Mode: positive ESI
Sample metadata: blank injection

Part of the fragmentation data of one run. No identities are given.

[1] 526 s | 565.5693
dominant at m/z 282.2830.
major at m/z 310.3130, 565.5725.
minor at m/z 238.0849, 283.2809, 300.3164, 309.3265, 311.3195.
trace at m/z 197.0767, 237.1148, 253.1023, 282.2305, 299.3064, 563.4028.

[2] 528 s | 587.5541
dominant at m/z 587.5466.
minor at m/z 190.9050, 558.0210, 585.4206, 586.0448.
trace at m/z 101.0704, 159.0889, 192.0736, 229.1161, 246.9251, 309.9553, 310.9970, 455.9871, 585.3094.

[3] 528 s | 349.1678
dominant at m/z 91.0263, 203.0988, 231.0496, 253.2042, 347.2145.
major at m/z 95.0863, 284.9731, 303.1490, 327.1541, 347.1630, 347.3302.

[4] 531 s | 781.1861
dominant at m/z 781.1896.
minor at m/z 223.0620, 286.0169, 355.0681, 356.0696, 371.0979, 372.0970, 373.0975, 389.2499.
trace at m/z 175.1342, 253.1064, 285.0122, 391.1165, 730.6519.

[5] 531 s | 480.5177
dominant at m/z 480.5160.
minor at m/z 478.2491.
trace at m/z 143.1646, 175.0335, 200.8675, 223.0339, 228.2245, 253.1214, 256.2521, 279.1207, 310.0966, 348.1832, 365.0121, 370.0404.

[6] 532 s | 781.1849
dominant at m/z 781.1859.
major at m/z 371.1035.
minor at m/z 117.0892, 215.1438, 223.0681, 225.0414, 281.0583, 285.0061, 297.0821, 357.0648, 373.1052, 438.2987, 445.1156, 504.1061.

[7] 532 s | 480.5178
dominant at m/z 480.5165.
trace at m/z 75.0446, 213.0838, 213.1434, 228.2343, 256.2702, 275.1245, 284.2968, 296.1530, 311.1482, 329.1421, 331.8168, 384.2022, 414.3600.

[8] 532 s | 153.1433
dominant at m/z 93.0669, 113.9645.
major at m/z 125.1061.

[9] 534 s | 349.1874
dominant at m/z 349.1840.
trace at m/z 80.9404, 89.0566, 93.0703, 195.1076, 251.1194, 276.1904, 304.1462, 305.1083.

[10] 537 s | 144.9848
dominant at m/z 121.9653.
major at m/z 131.9604, 144.9823.

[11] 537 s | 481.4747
dominant at m/z 173.0766, 243.2404, 283.1186.
major at m/z 95.0846, 183.1139, 184.9790, 198.1866, 211.0496, 281.2803, 284.2003, 305.2531, 437.1579, 445.2478, 455.1779.

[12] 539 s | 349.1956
dominant at m/z 181.0420, 205.1277, 227.0938.
major at m/z 90.9757, 188.9360, 231.0984, 256.1178, 319.2538, 347.1826.

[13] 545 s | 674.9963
dominant at m/z 675.0018.
minor at m/z 85.0625, 97.0652, 127.1515, 128.1532, 237.1241, 332.2943, 365.9107, 589.5372, 632.8809, 672.7934.
trace at m/z 293.1484, 343.0182, 503.0302.

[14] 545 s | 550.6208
dominant at m/z 298.3463.
major at m/z 299.3542.
minor at m/z 186.9749, 231.0708, 293.1835, 298.3101, 353.2267, 469.1983, 548.5795, 548.6119, 548.6663.
trace at m/z 142.9837, 311.2636, 548.1000.

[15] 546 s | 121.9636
dominant at m/z 121.9651.
trace at m/z 116.9745.

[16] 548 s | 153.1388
dominant at m/z 153.1378.
trace at m/z 109.0825, 111.0676, 111.0821, 112.0868.

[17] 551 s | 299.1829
dominant at m/z 299.1823.
minor at m/z 297.1637.
trace at m/z 116.0756, 158.0970, 160.1156, 160.9082, 181.1214, 183.0620, 184.8851, 198.1124, 208.9872, 253.1520, 279.0556.

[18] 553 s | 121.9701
dominant at m/z 82.9362, 83.0633, 119.0806.

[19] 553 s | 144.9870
dominant at m/z 121.9653.
major at m/z 131.9612.
trace at m/z 123.9631.

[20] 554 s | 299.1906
dominant at m/z 253.1795.
major at m/z 94.0696, 123.1159, 133.0579, 149.1307, 167.0517, 255.0628, 280.1786, 282.1190, 283.1766, 284.1824, 297.1790, 297.2391.
minor at m/z 182.9345.

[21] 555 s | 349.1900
dominant at m/z 155.0280, 267.0210.
major at m/z 133.0872, 160.0888, 177.1640, 318.3007, 319.0970, 347.0316, 347.2298.

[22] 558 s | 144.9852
dominant at m/z 121.9650.
major at m/z 131.9605, 144.9820.
trace at m/z 122.9660, 123.9625.

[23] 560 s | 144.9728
dominant at m/z 121.9648.
major at m/z 131.9610.
trace at m/z 123.9651.

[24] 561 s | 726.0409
dominant at m/z 724.2440, 724.4917.
major at m/z 101.0832.
minor at m/z 213.0106, 261.0588, 270.7206, 280.0366, 297.8694, 407.1351, 495.4173, 646.3807, 723.0495, 723.5469, 724.0072.

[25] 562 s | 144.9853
dominant at m/z 121.9653.
major at m/z 131.9617.
minor at m/z 144.9817.
trace at m/z 123.9666.

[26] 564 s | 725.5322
dominant at m/z 725.5289.
minor at m/z 117.0902, 723.3759, 723.9927.
trace at m/z 113.1384, 215.1408, 275.1726, 299.2347, 357.2690, 409.2703, 435.2835, 437.7755, 723.3038, 723.5525.

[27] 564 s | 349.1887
dominant at m/z 347.2602.
major at m/z 115.9638, 196.0746, 236.9022, 266.1237, 272.9937, 288.9662, 291.1472, 293.1397, 333.2107, 333.2605, 334.2061, 344.0434, 347.1638.

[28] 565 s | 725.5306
dominant at m/z 725.5302.
minor at m/z 137.1080, 242.8992, 247.1670, 267.8000, 280.8516, 307.9381, 416.9785, 638.7726, 723.5056, 723.7213, 723.8282, 723.9987.
trace at m/z 344.9957.

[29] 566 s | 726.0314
dominant at m/z 726.0337.
major at m/z 723.5003, 724.2430, 724.4992.
minor at m/z 99.0771, 115.0627, 187.0294, 233.1667, 284.1984, 307.9535, 380.2425, 388.1574, 570.3360, 723.9994.

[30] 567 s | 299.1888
dominant at m/z 283.1699.
major at m/z 198.1394, 207.1278, 217.0873, 253.1814, 261.1382, 275.0378, 279.2275, 281.2545, 283.2706.
